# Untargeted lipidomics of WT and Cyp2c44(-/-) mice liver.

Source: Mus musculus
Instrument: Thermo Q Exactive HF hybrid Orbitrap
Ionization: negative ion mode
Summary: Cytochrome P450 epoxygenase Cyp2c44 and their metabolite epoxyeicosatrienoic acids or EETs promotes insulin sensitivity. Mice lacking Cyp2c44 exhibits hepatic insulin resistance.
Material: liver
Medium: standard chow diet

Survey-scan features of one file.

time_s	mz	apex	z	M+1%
101	389.1980	7.1e5	-	-
101	579.3025	6.9e5	1	28
101	549.2914	5.4e5	-	-
101	459.2610	5.4e5	-	-
101	457.2451	5.2e5	-	-
101	467.2066	4.7e5	-	-
101	411.2034	4.5e5	-	-
101	437.2188	4.4e5	-	-
101	283.1555	4.1e5	-	-
101	427.2343	4.0e5	-	-
101	361.2240	4.0e5	-	-
101	369.1927	4.0e5	-	-
101	461.2766	3.8e5	-	-
101	593.3187	3.6e5	-	-
101	381.1928	3.2e5	-	-
101	637.3446	3.2e5	-	-
101	493.3012	2.6e5	-	-
101	425.2189	2.6e5	-	-
101	517.3005	2.5e5	-	-
101	297.1717	2.4e5	-	-
101	446.2490	2.3e5	-	-
101	693.3712	2.3e5	-	-
101	435.1437	2.2e5	-	-
101	395.1852	2.0e5	-	-
102	489.2709	1.1e6	1	26
102	211.0980	9.1e5	-	-
102	543.2627	6.2e5	-	-
102	417.2501	5.1e5	-	-
102	515.2681	4.9e5	-	-
102	227.1293	4.5e5	-	-
102	285.1713	4.4e5	-	-
102	423.1438	4.4e5	-	-
102	494.2249	3.5e5	-	-
102	469.2440	3.5e5	-	-
102	621.3492	3.4e5	-	-
102	525.2498	3.2e5	-	-
102	481.1860	3.1e5	-	-
102	255.1606	3.1e5	-	-
102	421.1645	3.0e5	-	-
102	327.1823	3.0e5	-	-
